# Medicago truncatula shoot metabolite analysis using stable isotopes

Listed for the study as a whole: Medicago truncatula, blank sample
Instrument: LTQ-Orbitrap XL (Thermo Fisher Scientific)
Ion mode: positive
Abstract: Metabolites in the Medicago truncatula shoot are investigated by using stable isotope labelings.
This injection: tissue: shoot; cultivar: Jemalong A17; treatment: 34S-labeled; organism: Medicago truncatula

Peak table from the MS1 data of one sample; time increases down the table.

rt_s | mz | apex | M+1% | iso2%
1725 | 486.255 | 1.6e5 | - | -
1725 | 491.210 | 1.0e5 | - | -
1727 | 330.264 | 1.6e5 | - | -
1729 | 1221.591 | 1.4e5 | 60 | -
1729 | 177.149 | 1.0e5 | - | -
1734 | 595.369 | 4.6e5 | 33 | -
1734 | 1089.549 | 2.7e5 | 54 | 21
1734 | 959.522 | 1.6e5 | 46 | 16
1736 | 1059.538 | 1.3e5 | 63 | -
1736 | 1089.585 | 1.1e5 | 54 | -
1739 | 929.475 | 5.3e5 | 49 | -
1739 | 946.501 | 3.1e5 | 52 | -
1739 | 484.215 | 2.0e5 | - | -
1739 | 578.249 | 1.7e5 | 63 | -
1739 | 838.407 | 1.1e5 | - | -
1739 | 487.342 | 1.0e5 | - | -
1739 | 951.457 | 9.7e4 | - | -
1741 | 267.120 | 2.7e5 | 13 | -
1741 | 227.128 | 2.3e5 | 14 | -
1744 | 290.196 | 2.0e5 | 16 | -
1744 | 606.349 | 1.2e5 | 32 | -
1744 | 649.395 | 9.8e4 | 38 | -
1744 | 589.322 | 9.7e4 | - | -
1746 | 357.155 | 6.1e5 | 18 | -
1746 | 374.181 | 5.4e5 | 17 | -
1746 | 587.307 | 3.7e5 | 28 | -
1746 | 709.309 | 2.9e5 | 39 | -
1746 | 379.137 | 2.7e5 | 19 | -
1746 | 957.507 | 2.5e5 | 48 | -
1746 | 235.133 | 2.0e5 | - | -
1746 | 609.289 | 1.1e5 | 37 | -
1746 | 569.296 | 1.1e5 | 26 | -
1746 | 253.144 | 1.0e5 | - | -
1748 | 306.243 | 2.6e5 | - | -
1751 | 536.177 | 4.2e5 | 26 | -
1751 | 510.224 | 3.9e5 | 25 | -
1751 | 442.229 | 1.5e5 | - | -
1751 | 541.132 | 1.5e5 | 27 | -
1753 | 519.242 | 3.9e5 | 23 | -
1753 | 514.286 | 1.4e5 | - | -
1753 | 329.150 | 1.3e5 | - | -
1755 | 749.375 | 4.2e5 | 41 | -
1755 | 587.322 | 4.1e5 | 39 | -
1755 | 593.354 | 2.7e5 | 36 | -
1755 | 569.312 | 2.3e5 | 34 | -
1755 | 969.470 | 1.9e5 | 53 | -
1755 | 713.354 | 1.8e5 | 41 | -
1755 | 554.214 | 1.7e5 | - | -
1755 | 731.365 | 1.7e5 | 44 | -
1755 | 414.678 | 1.3e5 | 33 | -
1755 | 431.145 | 1.1e5 | - | -
1760 | 549.125 | 3.8e5 | 30 | -
1760 | 1075.533 | 1.7e5 | 50 | 20
1762 | 663.267 | 3.1e5 | 34 | 8
1764 | 663.303 | 3.3e5 | 37 | 7
1764 | 483.244 | 1.4e5 | - | -
1767 | 616.310 | 2.8e5 | 64 | -
1767 | 1231.612 | 2.4e5 | 69 | 26
1767 | 648.256 | 2.1e5 | 34 | -
1769 | 825.428 | 4.0e5 | 42 | 10
1769 | 842.454 | 1.8e5 | 52 | -
1772 | 957.506 | 4.8e5 | 51 | 14
1772 | 589.322 | 3.1e5 | 31 | -
1772 | 565.192 | 2.8e5 | 27 | -
1772 | 542.281 | 2.5e5 | - | -
1772 | 413.129 | 2.4e5 | - | -
1772 | 582.219 | 2.2e5 | 32 | -
1772 | 595.369 | 1.5e5 | - | -
1772 | 547.237 | 1.4e5 | - | -
1772 | 611.304 | 1.4e5 | 35 | -
1772 | 323.258 | 1.2e5 | - | -
1772 | 469.192 | 9.7e4 | - | -
1774 | 522.188 | 4.0e5 | 24 | -
1774 | 571.312 | 1.8e5 | 28 | -
1774 | 497.260 | 1.1e5 | - | -
1774 | 454.229 | 9.6e4 | 20 | -
1776 | 519.242 | 1.9e5 | - | -
1776 | 425.166 | 1.9e5 | 21 | -
1776 | 498.255 | 1.6e5 | 23 | -
1776 | 330.264 | 1.1e5 | - | -
1776 | 503.210 | 9.7e4 | - | -
1779 | 503.247 | 6.6e5 | 26 | -
1779 | 593.354 | 4.3e5 | 30 | -
1779 | 232.078 | 1.6e5 | - | -
1779 | 260.109 | 1.4e5 | 24 | -
1781 | 971.485 | 4.2e5 | 52 | 16
1785 | 125.986 | 2.1e5 | - | -
1785 | 209.154 | 1.2e5 | - | -
1785 | 483.244 | 1.2e5 | - | -
1788 | 713.336 | 3.0e5 | 36 | -
1788 | 647.272 | 2.7e5 | 37 | -
1788 | 708.381 | 2.1e5 | 33 | -
1793 | 1062.549 | 1.9e5 | 60 | -
1793 | 674.324 | 1.3e5 | - | -
1793 | 574.180 | 1.1e5 | - | -
1793 | 1045.523 | 1.1e5 | 58 | -
1793 | 542.238 | 1.1e5 | 58 | -
1795 | 757.362 | 4.8e5 | 36 | 9
1795 | 752.407 | 4.2e5 | 38 | -
1795 | 589.757 | 2.1e5 | 58 | -
1795 | 1121.515 | 1.5e5 | 67 | 21
1795 | 122.171 | 1.4e5 | - | -
1797 | 519.751 | 3.5e5 | 60 | -
1797 | 981.504 | 3.5e5 | 53 | 19
1797 | 106.614 | 2.7e5 | - | -
1797 | 678.266 | 2.2e5 | 36 | -
1797 | 106.725 | 1.5e5 | - | -
1797 | 659.310 | 1.4e5 | 64 | -
1797 | 499.238 | 1.3e5 | 65 | -
1800 | 796.433 | 5.7e5 | 36 | 9
1800 | 425.179 | 3.6e5 | 22 | -
1800 | 801.389 | 3.1e5 | 35 | -
1800 | 221.075 | 1.7e5 | 25 | -
1800 | 700.248 | 1.0e5 | 37 | -
1800 | 151.112 | 1.0e5 | - | -
1802 | 229.589 | 6.7e5 | 21 | -
1802 | 398.170 | 3.3e5 | 36 | -
1802 | 209.075 | 3.2e5 | 16 | -
1802 | 361.186 | 2.9e5 | 18 | -
1802 | 774.413 | 2.5e5 | 37 | -
1802 | 231.050 | 2.2e5 | - | -
1802 | 343.176 | 2.2e5 | 15 | -
1802 | 218.081 | 2.0e5 | 21 | -
1802 | 779.368 | 1.7e5 | - | -
1802 | 757.386 | 1.4e5 | - | -
1802 | 417.144 | 1.4e5 | - | -
1804 | 1085.554 | 3.4e5 | 59 | 18
1804 | 840.460 | 2.5e5 | 40 | 10
1804 | 524.263 | 2.4e5 | - | -
1804 | 815.368 | 2.0e5 | 37 | -
1804 | 810.413 | 1.2e5 | 39 | -
1806 | 456.245 | 2.1e5 | 19 | -
1806 | 371.134 | 1.4e5 | 20 | -
1806 | 1061.554 | 9.8e4 | - | -
1809 | 854.439 | 4.1e5 | 42 | -
1809 | 648.256 | 3.7e5 | 39 | -
1809 | 859.394 | 3.3e5 | 43 | 13
1809 | 332.280 | 2.1e5 | - | -
1809 | 884.486 | 1.8e5 | 42 | 13
1811 | 928.512 | 1.5e5 | 56 | 16
1811 | 589.322 | 1.1e5 | 26 | -
1813 | 211.169 | 5.0e5 | 13 | -
1813 | 191.143 | 4.5e5 | 15 | -
1813 | 209.154 | 3.9e5 | 13 | -
1813 | 193.159 | 3.3e5 | 14 | -
1813 | 133.101 | 2.5e5 | - | -
1813 | 675.267 | 1.7e5 | 30 | -
1813 | 175.148 | 1.1e5 | - | -
1813 | 135.117 | 1.0e5 | - | -
1813 | 165.081 | 9.7e4 | - | -
1816 | 898.465 | 4.9e5 | 45 | 11
1816 | 575.251 | 2.8e5 | 31 | -
1816 | 443.228 | 1.4e5 | 26 | -
1816 | 972.538 | 1.1e5 | 50 | 18
1818 | 434.203 | 4.6e5 | 21 | -
1818 | 903.420 | 3.7e5 | 47 | 13
1818 | 439.158 | 3.0e5 | 22 | -
1818 | 399.165 | 1.8e5 | 22 | -
1818 | 389.145 | 9.8e4 | - | -
1820 | 531.114 | 2.8e5 | 26 | -
1820 | 947.447 | 1.6e5 | 49 | 15
1820 | 501.270 | 1.1e5 | - | -
1822 | 425.179 | 4.5e5 | 22 | -
1822 | 942.492 | 2.4e5 | 50 | 18
1822 | 221.075 | 1.9e5 | 24 | -
1829 | 102.034 | 4.2e5 | - | -
1829 | 957.507 | 1.2e5 | 60 | -
1831 | 167.013 | 2.8e5 | - | -
1836 | 678.266 | 3.1e5 | 36 | -
1836 | 396.223 | 2.6e5 | 16 | -
1836 | 401.178 | 1.3e5 | - | -
1836 | 1085.554 | 9.7e4 | 62 | -
1841 | 930.507 | 2.9e5 | 56 | -
1841 | 591.338 | 1.6e5 | 30 | -
1841 | 913.480 | 1.1e5 | 43 | -
1841 | 935.462 | 1.1e5 | 59 | -
1841 | 503.337 | 1.1e5 | - | -
1845 | 693.314 | 2.9e5 | 35 | -
1848 | 676.282 | 3.7e5 | 35 | 7
1848 | 561.125 | 2.1e5 | 32 | -
1850 | 102.034 | 3.9e5 | - | -
1852 | 209.154 | 2.4e5 | 14 | -
1852 | 191.143 | 1.8e5 | 15 | -
1852 | 284.150 | 1.5e5 | - | -
1852 | 184.003 | 1.3e5 | - | -
1857 | 470.260 | 6.2e5 | 20 | -
1857 | 971.486 | 1.0e5 | 47 | -
1859 | 813.464 | 4.0e5 | 44 | 13
1859 | 647.272 | 3.7e5 | 36 | 7
1859 | 475.216 | 1.9e5 | - | -
1859 | 661.287 | 1.3e5 | 37 | -
1859 | 359.170 | 1.0e5 | - | -
1861 | 653.259 | 1.1e5 | 31 | -
1865 | 709.344 | 2.6e5 | 39 | 10
1868 | 547.145 | 1.4e5 | - | -
1875 | 957.506 | 6.9e5 | 52 | 15
1875 | 423.363 | 1.0e5 | 32 | -
1877 | 475.215 | 6.9e5 | 22 | -
1877 | 345.155 | 1.8e5 | 17 | -
1877 | 217.073 | 1.5e5 | 21 | -
1877 | 363.165 | 1.2e5 | - | -
1877 | 271.275 | 1.1e5 | - | -
1877 | 491.181 | 1.0e5 | - | -
1879 | 661.287 | 2.2e5 | 33 | -
1882 | 523.254 | 1.1e5 | 25 | -
1889 | 503.337 | 1.2e5 | 30 | -
1893 | 465.233 | 5.3e5 | 24 | -
1893 | 447.223 | 3.9e5 | 24 | -
1893 | 487.215 | 3.8e5 | 27 | -
1893 | 252.094 | 2.1e5 | 27 | -
1895 | 1085.553 | 2.1e5 | 59 | -
1898 | 563.140 | 1.6e5 | 26 | -
1907 | 470.260 | 2.5e5 | 21 | -
1907 | 809.432 | 2.1e5 | 43 | -
1907 | 826.459 | 2.0e5 | 40 | -
1907 | 475.215 | 1.0e5 | - | -
1907 | 503.337 | 9.8e4 | - | -
1907 | 583.775 | 9.7e4 | 77 | -
1910 | 244.191 | 3.4e5 | 15 | -
1912 | 517.316 | 1.9e5 | 32 | -
1914 | 1029.527 | 4.2e5 | 53 | 17
1914 | 590.354 | 3.0e5 | 32 | -
1914 | 595.309 | 1.4e5 | - | -
1914 | 561.246 | 1.1e5 | 65 | -
1914 | 307.263 | 1.0e5 | - | -
1919 | 271.060 | 4.6e5 | 16 | -
1919 | 482.260 | 3.6e5 | 24 | -
1919 | 465.233 | 3.3e5 | 21 | -
1919 | 487.215 | 2.3e5 | 22 | -
1919 | 447.223 | 2.2e5 | 20 | -
1919 | 1101.549 | 1.9e5 | 60 | 22
1919 | 252.094 | 1.2e5 | 18 | -
1925 | 925.423 | 1.2e5 | 50 | -
1927 | 210.047 | 4.2e5 | 16 | -
1927 | 955.473 | 4.1e5 | 49 | 13
1927 | 486.223 | 2.8e5 | 47 | -
1927 | 249.061 | 2.5e5 | 9 | -
1927 | 713.336 | 2.5e5 | 34 | -
1927 | 719.344 | 2.5e5 | 76 | -
1927 | 771.260 | 2.4e5 | 28 | -
1927 | 253.102 | 2.1e5 | 26 | -
1927 | 971.438 | 1.8e5 | 48 | -
1927 | 708.381 | 1.5e5 | 36 | -
1927 | 497.114 | 1.4e5 | - | -
1927 | 231.050 | 1.3e5 | - | -
1927 | 479.104 | 1.3e5 | - | -
1927 | 305.018 | 1.1e5 | - | -
1929 | 505.196 | 5.2e5 | 23 | 4
1929 | 224.081 | 5.0e5 | 19 | -
1929 | 512.307 | 1.6e5 | 22 | -
1933 | 269.045 | 4.8e5 | 17 | -
1935 | 522.188 | 1.6e5 | 31 | -
1935 | 538.182 | 1.3e5 | 30 | -
1937 | 642.334 | 1.0e5 | - | -
1942 | 102.034 | 3.8e5 | - | -
1942 | 590.354 | 1.0e5 | 25 | -
1944 | 482.260 | 1.5e5 | 30 | -
1949 | 519.332 | 2.2e5 | 27 | -
1949 | 695.364 | 2.0e5 | 35 | -
1956 | 941.511 | 2.0e5 | 54 | -
1961 | 517.316 | 1.6e5 | 33 | -
1963 | 812.480 | 2.2e5 | 46 | -
1963 | 817.435 | 1.4e5 | 44 | -
1963 | 417.204 | 9.7e4 | 54 | -
1965 | 588.323 | 5.0e5 | 25 | -
1965 | 571.296 | 1.9e5 | 33 | -
1965 | 593.278 | 1.9e5 | 31 | -
1972 | 316.285 | 5.3e5 | 19 | -
1975 | 492.223 | 1.7e5 | 24 | -
1979 | 489.231 | 3.8e5 | 24 | -
1982 | 957.506 | 1.0e5 | 44 | -
1982 | 335.197 | 1.0e5 | - | -
1989 | 1073.554 | 1.6e5 | 62 | 26
1991 | 116.173 | 6.4e5 | - | -
1991 | 542.256 | 4.1e5 | 61 | -
1991 | 116.285 | 3.7e5 | - | -
1991 | 116.396 | 1.3e5 | - | -
1993 | 1064.532 | 1.5e5 | 122 | -
1993 | 925.516 | 1.0e5 | 54 | 15
1995 | 675.267 | 1.8e5 | 43 | -
2000 | 350.218 | 9.7e4 | - | -
2002 | 104.837 | 4.5e5 | - | -
2008 | 104.948 | 5.5e5 | - | -
2008 | 491.240 | 4.5e5 | 56 | -
2008 | 962.500 | 3.5e5 | 116 | -
2008 | 105.059 | 1.7e5 | - | -
2013 | 102.034 | 3.6e5 | - | -
2013 | 484.276 | 2.2e5 | 28 | -
2024 | 679.369 | 4.1e5 | 33 | 8
2024 | 696.396 | 4.0e5 | 36 | 8
2024 | 701.351 | 3.0e5 | 35 | -
2024 | 379.675 | 2.2e5 | 49 | -
2024 | 1013.532 | 1.9e5 | 50 | 18
2024 | 400.188 | 1.5e5 | 42 | -
2024 | 555.317 | 1.1e5 | 29 | -
2027 | 503.337 | 5.5e5 | 32 | 5
2027 | 457.332 | 5.4e5 | 33 | 5
2029 | 228.269 | 2.7e5 | 15 | -
2029 | 372.685 | 1.7e5 | 43 | -
2039 | 562.770 | 2.2e5 | 56 | -
2039 | 1067.541 | 1.5e5 | 61 | 23
2039 | 116.173 | 9.7e4 | - | -
2041 | 287.141 | 1.1e5 | 19 | -
2046 | 187.126 | 2.8e5 | 10 | -
2046 | 365.696 | 1.4e5 | 43 | -
2048 | 651.411 | 5.3e5 | 34 | 6
2048 | 489.358 | 2.0e5 | 33 | -
2048 | 471.347 | 1.8e5 | 33 | -
2048 | 203.121 | 1.4e5 | - | -
2048 | 668.438 | 1.1e5 | 42 | -
2048 | 673.393 | 1.0e5 | 36 | -
2055 | 285.076 | 2.4e5 | 15 | -
2060 | 585.257 | 1.1e5 | 52 | -
2067 | 455.352 | 1.0e5 | 31 | -
2067 | 298.274 | 9.7e4 | - | -
2069 | 133.061 | 3.8e5 | - | -
2069 | 811.448 | 2.4e5 | 52 | 13
2076 | 899.501 | 1.8e5 | 46 | -
2076 | 313.071 | 1.5e5 | 19 | -
2079 | 747.359 | 3.0e5 | 41 | -
2079 | 782.396 | 2.0e5 | 48 | 12
2081 | 658.328 | 1.2e5 | 27 | -
2086 | 1051.509 | 2.4e5 | 54 | 18
2086 | 534.241 | 2.3e5 | 63 | -
2086 | 114.392 | 1.3e5 | - | -
2088 | 737.411 | 9.9e4 | 42 | -
2090 | 765.370 | 1.8e5 | 42 | 10
2090 | 503.337 | 1.0e5 | - | -
2090 | 787.352 | 1.0e5 | - | -
2093 | 634.344 | 1.6e5 | 29 | -
2095 | 963.493 | 2.7e5 | 52 | 13
2095 | 510.746 | 2.2e5 | 55 | -
2095 | 104.613 | 1.4e5 | - | -
2100 | 797.469 | 2.9e5 | 48 | 13
2100 | 349.221 | 1.2e5 | - | -
2102 | 1131.559 | 1.1e5 | 61 | 19
2104 | 299.092 | 1.7e5 | 21 | -
2104 | 300.290 | 1.2e5 | - | -
2107 | 1084.570 | 2.5e5 | 59 | 22
2107 | 583.400 | 1.8e5 | 37 | 9
2107 | 741.422 | 1.7e5 | 40 | 11
2107 | 573.762 | 1.1e5 | 59 | -
2109 | 1067.543 | 2.5e5 | 63 | -
2109 | 782.397 | 2.3e5 | 40 | -
2109 | 765.370 | 2.2e5 | 42 | -
2109 | 503.337 | 1.5e5 | 31 | -
2109 | 1089.525 | 1.3e5 | 56 | -
2111 | 169.076 | 1.3e5 | 17 | -
2111 | 160.070 | 1.2e5 | - | -
2114 | 199.133 | 4.3e5 | 10 | -
2114 | 181.122 | 1.7e5 | 13 | -
2121 | 223.064 | 2.1e5 | - | -
2123 | 629.261 | 2.6e5 | 32 | -
2123 | 1117.580 | 1.7e5 | 62 | 25
2125 | 328.285 | 1.9e5 | 19 | -
2130 | 291.196 | 1.8e5 | 22 | -
2130 | 1054.554 | 1.7e5 | 125 | -
2132 | 118.952 | 5.9e5 | - | -
2132 | 118.896 | 2.1e5 | - | -
2132 | 743.437 | 1.9e5 | 52 | 11
2132 | 761.448 | 1.8e5 | 46 | 11
2132 | 907.506 | 1.3e5 | 57 | 16
2132 | 1051.548 | 1.1e5 | 66 | -
2137 | 1055.542 | 2.9e5 | 60 | 24
2140 | 228.196 | 6.9e5 | 14 | -
2140 | 250.178 | 1.5e5 | 12 | -
2142 | 119.063 | 4.0e5 | - | -
2144 | 554.256 | 3.8e5 | 25 | -
2144 | 255.159 | 1.6e5 | 12 | -
2144 | 181.122 | 1.0e5 | - | -
2147 | 1088.532 | 6.2e5 | 133 | -
2147 | 119.063 | 6.2e5 | - | -
2147 | 1070.600 | 1.7e5 | - | -
2147 | 1070.497 | 1.6e5 | 30 | -
2147 | 1096.518 | 1.3e5 | 109 | -
2147 | 119.174 | 1.3e5 | - | -
2149 | 1069.498 | 2.6e5 | 69 | 18
2149 | 267.390 | 1.6e5 | 24 | -
2149 | 1069.462 | 1.1e5 | 47 | -
2149 | 1069.425 | 9.7e4 | - | -
2149 | 267.641 | 9.7e4 | - | -
2151 | 554.758 | 2.2e5 | 12 | -
2156 | 1153.511 | 1.3e5 | 75 | 22
2158 | 291.196 | 1.5e5 | 22 | -
2158 | 546.320 | 1.1e5 | 29 | -
2173 | 877.423 | 2.1e5 | 51 | -
2173 | 894.449 | 1.4e5 | 54 | -
2176 | 1027.512 | 2.3e5 | 57 | 18
2184 | 302.306 | 3.4e5 | 21 | -
2186 | 266.233 | 5.1e5 | 15 | -
2186 | 294.264 | 2.1e5 | 14 | -
2191 | 659.364 | 4.5e5 | 36 | 8
2191 | 699.357 | 4.5e5 | 36 | 7
2191 | 497.311 | 4.1e5 | 27 | -
2191 | 358.165 | 3.2e5 | 38 | -
2191 | 105.070 | 2.2e5 | 11 | -
2191 | 353.269 | 2.1e5 | 21 | -
2191 | 515.322 | 1.6e5 | 30 | -
2193 | 811.310 | 2.4e5 | 51 | 9
2194 | 233.581 | 5.5e5 | 24 | -
